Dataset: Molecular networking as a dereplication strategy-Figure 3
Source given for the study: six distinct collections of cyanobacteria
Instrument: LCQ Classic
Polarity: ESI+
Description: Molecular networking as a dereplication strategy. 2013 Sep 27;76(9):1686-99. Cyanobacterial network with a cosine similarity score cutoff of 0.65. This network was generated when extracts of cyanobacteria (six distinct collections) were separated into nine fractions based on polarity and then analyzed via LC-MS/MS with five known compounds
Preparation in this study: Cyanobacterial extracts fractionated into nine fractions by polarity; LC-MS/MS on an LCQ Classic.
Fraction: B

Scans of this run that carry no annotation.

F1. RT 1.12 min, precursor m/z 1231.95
Peak: 779.00 / 122; Peak: 846.06 / 186; Peak: 1117.93 / 99; Peak: 1191.16 / 275; Peak: 1192.09 / 999

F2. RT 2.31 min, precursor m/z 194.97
Peak: 88.71 / 101; Peak: 129.59 / 34; Peak: 132.73 / 177; Peak: 137.91 / 999; Peak: 138.65 / 36; Peak: 150.90 / 48; Peak: 176.66 / 39; Peak: 178.12 / 28; Peak: 194.88 / 110

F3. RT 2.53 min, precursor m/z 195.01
Peak: 88.73 / 94; Peak: 129.71 / 20; Peak: 132.79 / 131; Peak: 137.91 / 999; Peak: 139.01 / 59; Peak: 150.80 / 30; Peak: 176.64 / 97; Peak: 194.93 / 210

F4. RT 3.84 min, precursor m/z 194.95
Peak: 88.85 / 59; Peak: 129.57 / 29; Peak: 132.80 / 123; Peak: 137.89 / 999; Peak: 138.67 / 36; Peak: 155.87 / 33; Peak: 168.34 / 24; Peak: 175.83 / 28; Peak: 176.79 / 55; Peak: 185.68 / 22; Peak: 186.86 / 105; Peak: 194.98 / 151

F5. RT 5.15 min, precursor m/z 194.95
Peak: 88.77 / 72; Peak: 132.76 / 171; Peak: 137.91 / 999; Peak: 139.00 / 49; Peak: 150.80 / 24; Peak: 176.78 / 65; Peak: 194.98 / 234

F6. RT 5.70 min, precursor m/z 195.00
Peak: 88.76 / 62; Peak: 132.76 / 101; Peak: 137.22 / 46; Peak: 137.90 / 999; Peak: 138.77 / 88; Peak: 176.59 / 31; Peak: 186.06 / 99; Peak: 194.97 / 209

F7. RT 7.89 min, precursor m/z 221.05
Peak: 136.05 / 40; Peak: 149.81 / 27; Peak: 176.99 / 932; Peak: 178.02 / 178; Peak: 203.06 / 48; Peak: 221.02 / 999

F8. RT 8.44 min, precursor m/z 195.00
Peak: 88.72 / 89; Peak: 129.39 / 56; Peak: 132.82 / 120; Peak: 137.90 / 999; Peak: 138.92 / 67; Peak: 174.63 / 21; Peak: 176.82 / 63; Peak: 180.53 / 20; Peak: 186.68 / 23; Peak: 194.90 / 261

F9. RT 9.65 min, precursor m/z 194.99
Peak: 88.86 / 44; Peak: 132.88 / 114; Peak: 137.88 / 999; Peak: 138.71 / 106; Peak: 176.56 / 46; Peak: 195.09 / 124

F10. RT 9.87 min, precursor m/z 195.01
Peak: 88.75 / 82; Peak: 132.78 / 121; Peak: 137.06 / 42; Peak: 137.92 / 999; Peak: 150.81 / 88; Peak: 176.78 / 109; Peak: 194.90 / 225

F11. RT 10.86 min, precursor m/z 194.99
Peak: 88.60 / 73; Peak: 106.67 / 46; Peak: 129.49 / 36; Peak: 132.82 / 114; Peak: 137.90 / 999; Peak: 138.95 / 55; Peak: 148.83 / 21; Peak: 150.76 / 29; Peak: 164.44 / 75; Peak: 176.69 / 33; Peak: 194.96 / 167

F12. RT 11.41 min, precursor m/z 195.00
Peak: 68.67 / 21; Peak: 88.84 / 132; Peak: 132.65 / 208; Peak: 137.91 / 999; Peak: 138.79 / 191; Peak: 149.02 / 22; Peak: 176.55 / 70; Peak: 180.83 / 38; Peak: 187.17 / 20; Peak: 194.89 / 205

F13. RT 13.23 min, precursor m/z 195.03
Peak: 88.59 / 46; Peak: 132.78 / 86; Peak: 137.93 / 999; Peak: 138.82 / 138; Peak: 150.44 / 35; Peak: 176.25 / 41; Peak: 194.91 / 164

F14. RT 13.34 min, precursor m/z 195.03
Peak: 88.82 / 44; Peak: 111.63 / 20; Peak: 123.81 / 24; Peak: 132.85 / 142; Peak: 137.88 / 999; Peak: 138.72 / 77; Peak: 152.88 / 40; Peak: 155.72 / 47; Peak: 181.02 / 63; Peak: 194.98 / 271

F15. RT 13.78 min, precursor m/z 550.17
Peak: 195.06 / 20; Peak: 212.01 / 999; Peak: 282.99 / 405; Peak: 338.92 / 656

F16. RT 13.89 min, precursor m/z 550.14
Peak: 206.53 / 24; Peak: 211.98 / 999; Peak: 283.06 / 283; Peak: 338.28 / 49; Peak: 338.97 / 441; Peak: 550.13 / 32

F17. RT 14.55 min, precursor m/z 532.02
Peak: 153.81 / 66; Peak: 181.72 / 82; Peak: 190.96 / 29; Peak: 197.86 / 20; Peak: 299.05 / 25; Peak: 316.91 / 152; Peak: 334.89 / 999; Peak: 360.80 / 138; Peak: 416.65 / 51; Peak: 501.99 / 42; Peak: 514.07 / 106

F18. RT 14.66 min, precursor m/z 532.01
Peak: 153.81 / 100; Peak: 181.81 / 58; Peak: 197.83 / 34; Peak: 243.90 / 22; Peak: 316.90 / 148; Peak: 334.93 / 999; Peak: 360.83 / 162; Peak: 514.16 / 75

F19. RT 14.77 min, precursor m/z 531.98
Peak: 153.94 / 106; Peak: 181.84 / 49; Peak: 197.81 / 22; Peak: 316.96 / 88; Peak: 334.90 / 999; Peak: 360.83 / 171; Peak: 513.97 / 90

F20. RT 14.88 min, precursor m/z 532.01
Peak: 153.92 / 70; Peak: 181.87 / 82; Peak: 316.92 / 164; Peak: 334.87 / 999; Peak: 360.70 / 140; Peak: 433.64 / 32; Peak: 514.07 / 102

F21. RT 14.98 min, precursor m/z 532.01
Peak: 153.88 / 41; Peak: 181.86 / 112; Peak: 197.90 / 29; Peak: 316.83 / 210; Peak: 334.89 / 999; Peak: 360.28 / 35; Peak: 360.88 / 152; Peak: 514.07 / 140

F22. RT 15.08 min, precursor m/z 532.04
Peak: 153.93 / 70; Peak: 181.85 / 51; Peak: 197.86 / 48; Peak: 316.78 / 141; Peak: 334.28 / 34; Peak: 334.90 / 999; Peak: 360.00 / 25; Peak: 360.86 / 151; Peak: 434.00 / 30; Peak: 514.11 / 110

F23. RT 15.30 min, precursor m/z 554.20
Peak: 274.99 / 29; Peak: 314.47 / 25; Peak: 315.61 / 81; Peak: 339.05 / 119; Peak: 355.01 / 430; Peak: 355.98 / 40; Peak: 382.98 / 999; Peak: 384.02 / 141; Peak: 400.07 / 204; Peak: 401.06 / 73; Peak: 474.23 / 32; Peak: 524.03 / 106; Peak: 526.22 / 28; Peak: 536.13 / 499; Peak: 537.07 / 126; Peak: 554.15 / 145

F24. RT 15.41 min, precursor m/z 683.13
Peak: 263.00 / 29; Peak: 360.13 / 25; Peak: 360.97 / 21; Peak: 362.13 / 339; Peak: 394.06 / 267; Peak: 402.05 / 219; Peak: 516.20 / 999; Peak: 532.20 / 25; Peak: 548.10 / 220; Peak: 568.98 / 600; Peak: 620.84 / 20; Peak: 683.51 / 48

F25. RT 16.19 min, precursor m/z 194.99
Peak: 88.69 / 79; Peak: 129.72 / 41; Peak: 132.68 / 218; Peak: 137.91 / 999; Peak: 138.85 / 28; Peak: 150.72 / 58; Peak: 172.96 / 22; Peak: 176.79 / 120; Peak: 192.33 / 28; Peak: 194.95 / 165

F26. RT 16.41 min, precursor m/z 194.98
Peak: 88.82 / 63; Peak: 106.82 / 41; Peak: 120.08 / 40; Peak: 129.75 / 26; Peak: 132.81 / 377; Peak: 137.95 / 999; Peak: 138.82 / 103; Peak: 146.84 / 36; Peak: 150.74 / 67; Peak: 176.86 / 184; Peak: 195.05 / 203

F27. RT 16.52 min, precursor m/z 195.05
Peak: 88.78 / 51; Peak: 106.76 / 20; Peak: 129.49 / 33; Peak: 132.74 / 170; Peak: 137.87 / 999; Peak: 138.82 / 75; Peak: 150.56 / 39; Peak: 155.85 / 21; Peak: 157.90 / 72; Peak: 175.68 / 23; Peak: 177.16 / 52; Peak: 195.04 / 150

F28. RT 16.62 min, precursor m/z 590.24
Peak: 252.04 / 16; Peak: 368.03 / 15; Peak: 370.17 / 20; Peak: 398.23 / 11; Peak: 414.09 / 132; Peak: 426.16 / 161; Peak: 478.13 / 29; Peak: 534.17 / 460; Peak: 590.18 / 999

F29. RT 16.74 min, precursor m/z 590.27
Peak: 176.82 / 8; Peak: 203.92 / 11; Peak: 249.90 / 9; Peak: 252.06 / 17; Peak: 283.02 / 21; Peak: 368.15 / 14; Peak: 414.13 / 174; Peak: 426.20 / 177; Peak: 478.16 / 25; Peak: 534.19 / 382; Peak: 590.18 / 999

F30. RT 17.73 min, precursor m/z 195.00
Peak: 89.03 / 44; Peak: 129.63 / 37; Peak: 132.74 / 207; Peak: 137.90 / 999; Peak: 138.93 / 50; Peak: 150.91 / 85; Peak: 176.77 / 93; Peak: 179.47 / 36; Peak: 194.99 / 173

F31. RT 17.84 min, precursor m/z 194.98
Peak: 88.72 / 86; Peak: 129.66 / 66; Peak: 132.78 / 154; Peak: 137.90 / 999; Peak: 176.11 / 25; Peak: 194.96 / 179

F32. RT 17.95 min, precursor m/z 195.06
Peak: 88.78 / 125; Peak: 128.57 / 38; Peak: 129.46 / 31; Peak: 132.71 / 252; Peak: 137.88 / 999; Peak: 138.83 / 85; Peak: 150.81 / 61; Peak: 176.82 / 49; Peak: 194.99 / 116

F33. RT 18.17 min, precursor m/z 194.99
Peak: 88.86 / 165; Peak: 129.48 / 51; Peak: 132.65 / 115; Peak: 137.92 / 999; Peak: 139.16 / 54; Peak: 150.69 / 24; Peak: 161.77 / 41; Peak: 176.83 / 94; Peak: 195.07 / 26

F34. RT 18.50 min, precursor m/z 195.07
Peak: 88.73 / 158; Peak: 106.74 / 50; Peak: 129.55 / 82; Peak: 132.73 / 148; Peak: 134.24 / 67; Peak: 137.91 / 999; Peak: 138.79 / 48; Peak: 146.84 / 27; Peak: 150.99 / 105; Peak: 166.29 / 27; Peak: 176.75 / 82; Peak: 194.95 / 212

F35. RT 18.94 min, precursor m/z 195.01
Peak: 88.77 / 108; Peak: 106.77 / 33; Peak: 118.88 / 24; Peak: 129.91 / 24; Peak: 132.74 / 373; Peak: 137.92 / 999; Peak: 138.84 / 31; Peak: 149.90 / 65; Peak: 150.77 / 42; Peak: 176.80 / 159; Peak: 194.92 / 302

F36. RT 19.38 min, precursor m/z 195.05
Peak: 86.11 / 51; Peak: 88.84 / 119; Peak: 106.64 / 27; Peak: 109.64 / 31; Peak: 129.64 / 82; Peak: 132.84 / 146; Peak: 137.92 / 999; Peak: 138.91 / 65; Peak: 150.15 / 48; Peak: 151.06 / 63; Peak: 175.88 / 30; Peak: 176.57 / 96; Peak: 180.81 / 26; Peak: 186.60 / 53; Peak: 194.96 / 186

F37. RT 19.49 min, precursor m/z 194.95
Peak: 88.83 / 85; Peak: 129.82 / 33; Peak: 132.80 / 135; Peak: 137.93 / 999; Peak: 138.90 / 116; Peak: 150.76 / 32; Peak: 176.60 / 64; Peak: 194.98 / 126

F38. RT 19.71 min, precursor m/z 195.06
Peak: 88.62 / 96; Peak: 111.98 / 35; Peak: 132.76 / 149; Peak: 137.89 / 999; Peak: 138.82 / 90; Peak: 155.96 / 40; Peak: 159.13 / 25; Peak: 176.78 / 66; Peak: 178.08 / 25; Peak: 180.62 / 48; Peak: 195.01 / 125

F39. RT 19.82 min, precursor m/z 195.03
Peak: 88.71 / 54; Peak: 129.70 / 75; Peak: 132.68 / 225; Peak: 134.12 / 23; Peak: 137.92 / 999; Peak: 138.97 / 99; Peak: 147.35 / 31; Peak: 150.75 / 62; Peak: 176.52 / 44; Peak: 194.90 / 254

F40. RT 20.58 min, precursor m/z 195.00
Peak: 88.59 / 69; Peak: 106.67 / 119; Peak: 129.52 / 42; Peak: 132.75 / 357; Peak: 137.14 / 41; Peak: 137.94 / 999; Peak: 138.98 / 96; Peak: 150.92 / 48; Peak: 168.02 / 25; Peak: 176.92 / 300; Peak: 194.99 / 228

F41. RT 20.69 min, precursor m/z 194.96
Peak: 88.59 / 65; Peak: 95.11 / 26; Peak: 129.60 / 51; Peak: 132.79 / 131; Peak: 137.91 / 999; Peak: 139.05 / 38; Peak: 175.96 / 54; Peak: 176.76 / 79; Peak: 177.94 / 92; Peak: 194.95 / 185

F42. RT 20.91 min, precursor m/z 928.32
Peak: 598.28 / 538; Peak: 623.20 / 419; Peak: 666.52 / 549; Peak: 714.58 / 270; Peak: 715.19 / 999; Peak: 741.14 / 916; Peak: 742.27 / 410; Peak: 770.20 / 557; Peak: 772.37 / 477; Peak: 791.25 / 298; Peak: 834.53 / 483; Peak: 851.03 / 379; Peak: 872.07 / 459; Peak: 873.30 / 302; Peak: 899.27 / 355; Peak: 909.58 / 440; Peak: 910.44 / 594; Peak: 912.03 / 500

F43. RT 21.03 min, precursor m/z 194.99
Peak: 88.66 / 260; Peak: 106.71 / 32; Peak: 129.81 / 64; Peak: 130.77 / 43; Peak: 132.74 / 204; Peak: 133.97 / 55; Peak: 134.98 / 128; Peak: 137.85 / 999; Peak: 139.08 / 79; Peak: 174.10 / 43; Peak: 176.48 / 99; Peak: 180.74 / 30; Peak: 194.64 / 227

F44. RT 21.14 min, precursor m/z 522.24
Peak: 162.35 / 19; Peak: 228.15 / 92; Peak: 335.11 / 232; Peak: 336.13 / 61; Peak: 349.65 / 26; Peak: 361.21 / 76; Peak: 401.21 / 230; Peak: 402.29 / 34; Peak: 466.12 / 487; Peak: 467.11 / 27; Peak: 479.08 / 22; Peak: 494.28 / 370; Peak: 495.30 / 150; Peak: 499.77 / 28; Peak: 504.16 / 36; Peak: 506.42 / 22; Peak: 507.11 / 95; Peak: 522.27 / 999

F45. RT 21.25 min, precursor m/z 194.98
Peak: 88.78 / 186; Peak: 120.14 / 55; Peak: 129.46 / 135; Peak: 132.62 / 225; Peak: 137.91 / 999; Peak: 138.97 / 217; Peak: 175.93 / 47; Peak: 195.09 / 181

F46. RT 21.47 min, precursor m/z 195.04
Peak: 88.84 / 296; Peak: 106.77 / 48; Peak: 121.98 / 32; Peak: 129.36 / 107; Peak: 132.81 / 257; Peak: 134.66 / 54; Peak: 137.93 / 999; Peak: 147.50 / 40; Peak: 150.86 / 78; Peak: 175.95 / 31; Peak: 176.81 / 37; Peak: 194.91 / 250

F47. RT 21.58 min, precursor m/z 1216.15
Peak: 598.80 / 235; Peak: 600.16 / 83; Peak: 639.11 / 252; Peak: 785.18 / 523; Peak: 786.09 / 562; Peak: 825.17 / 564; Peak: 826.08 / 320; Peak: 970.66 / 84; Peak: 971.31 / 553; Peak: 972.21 / 999; Peak: 1011.10 / 516; Peak: 1012.20 / 604; Peak: 1158.14 / 195; Peak: 1216.16 / 824

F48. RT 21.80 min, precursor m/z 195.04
Peak: 88.78 / 115; Peak: 106.99 / 118; Peak: 132.78 / 298; Peak: 137.28 / 29; Peak: 137.93 / 999; Peak: 138.90 / 80; Peak: 150.88 / 48; Peak: 166.96 / 68; Peak: 176.70 / 42; Peak: 195.02 / 111

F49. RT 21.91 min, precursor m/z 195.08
Peak: 88.75 / 90; Peak: 106.91 / 80; Peak: 123.06 / 33; Peak: 125.75 / 24; Peak: 129.65 / 75; Peak: 132.85 / 226; Peak: 134.23 / 82; Peak: 137.98 / 999; Peak: 139.32 / 121; Peak: 150.62 / 72; Peak: 163.07 / 47; Peak: 176.51 / 250; Peak: 179.42 / 27; Peak: 194.97 / 168

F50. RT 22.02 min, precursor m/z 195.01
Peak: 88.60 / 34; Peak: 89.20 / 32; Peak: 106.81 / 47; Peak: 129.52 / 30; Peak: 132.85 / 310; Peak: 134.75 / 21; Peak: 137.88 / 999; Peak: 138.76 / 31; Peak: 150.70 / 79; Peak: 165.77 / 42; Peak: 179.04 / 60; Peak: 185.96 / 51; Peak: 194.77 / 69

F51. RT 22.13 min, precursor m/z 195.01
Peak: 88.81 / 210; Peak: 109.70 / 37; Peak: 132.65 / 269; Peak: 137.88 / 999; Peak: 152.07 / 40; Peak: 166.43 / 131; Peak: 175.74 / 55; Peak: 176.62 / 228; Peak: 186.26 / 102; Peak: 187.35 / 174; Peak: 195.13 / 78

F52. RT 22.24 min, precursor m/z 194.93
Peak: 88.75 / 112; Peak: 109.55 / 26; Peak: 129.42 / 69; Peak: 132.77 / 402; Peak: 133.64 / 30; Peak: 136.80 / 29; Peak: 137.89 / 999; Peak: 138.66 / 51; Peak: 150.64 / 150; Peak: 176.66 / 358; Peak: 186.69 / 636; Peak: 194.95 / 223

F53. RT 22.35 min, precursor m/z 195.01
Peak: 88.83 / 146; Peak: 129.74 / 80; Peak: 132.65 / 118; Peak: 137.91 / 999; Peak: 150.69 / 32; Peak: 155.98 / 34; Peak: 166.80 / 53; Peak: 176.84 / 260; Peak: 179.10 / 108; Peak: 186.91 / 144

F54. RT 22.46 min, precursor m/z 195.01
Peak: 88.77 / 193; Peak: 106.66 / 36; Peak: 121.94 / 67; Peak: 122.86 / 31; Peak: 132.93 / 150; Peak: 137.89 / 999; Peak: 139.00 / 130; Peak: 139.89 / 47; Peak: 176.59 / 58; Peak: 178.16 / 66; Peak: 186.35 / 262; Peak: 194.89 / 365

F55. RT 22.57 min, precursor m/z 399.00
Peak: 198.77 / 246; Peak: 239.28 / 114; Peak: 298.84 / 999

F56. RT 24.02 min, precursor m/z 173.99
Peak: 132.00 / 248; Peak: 133.92 / 65; Peak: 144.99 / 21; Peak: 145.91 / 63; Peak: 158.95 / 70; Peak: 163.71 / 21; Peak: 165.47 / 103; Peak: 166.19 / 999; Peak: 174.01 / 46

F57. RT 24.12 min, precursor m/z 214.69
Peak: 158.33 / 999; Peak: 185.14 / 110; Peak: 186.17 / 46; Peak: 198.16 / 47; Peak: 214.97 / 195

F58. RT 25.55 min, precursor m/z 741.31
Peak: 319.69 / 8; Peak: 361.18 / 8; Peak: 380.19 / 33; Peak: 439.22 / 7; Peak: 443.04 / 216; Peak: 444.16 / 12; Peak: 466.54 / 9; Peak: 467.17 / 142; Peak: 468.15 / 7; Peak: 483.09 / 209; Peak: 483.98 / 11; Peak: 507.12 / 129; Peak: 508.11 / 14; Peak: 629.09 / 6; Peak: 682.24 / 8; Peak: 741.37 / 999

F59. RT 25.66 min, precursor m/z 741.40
Peak: 296.97 / 11; Peak: 380.05 / 33; Peak: 420.18 / 5; Peak: 439.24 / 16; Peak: 443.09 / 193; Peak: 444.15 / 9; Peak: 467.07 / 88; Peak: 468.18 / 10; Peak: 483.11 / 109; Peak: 484.21 / 6; Peak: 507.09 / 97; Peak: 683.02 / 6; Peak: 726.35 / 5; Peak: 741.34 / 999

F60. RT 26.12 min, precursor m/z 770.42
Peak: 228.88 / 379; Peak: 294.77 / 448; Peak: 353.22 / 358; Peak: 362.57 / 638; Peak: 370.91 / 260; Peak: 374.97 / 901; Peak: 430.62 / 416; Peak: 467.05 / 799; Peak: 566.60 / 999; Peak: 582.04 / 455; Peak: 634.11 / 751; Peak: 682.92 / 326; Peak: 700.99 / 532; Peak: 702.44 / 647; Peak: 708.74 / 768; Peak: 738.19 / 273; Peak: 739.15 / 282; Peak: 770.36 / 377
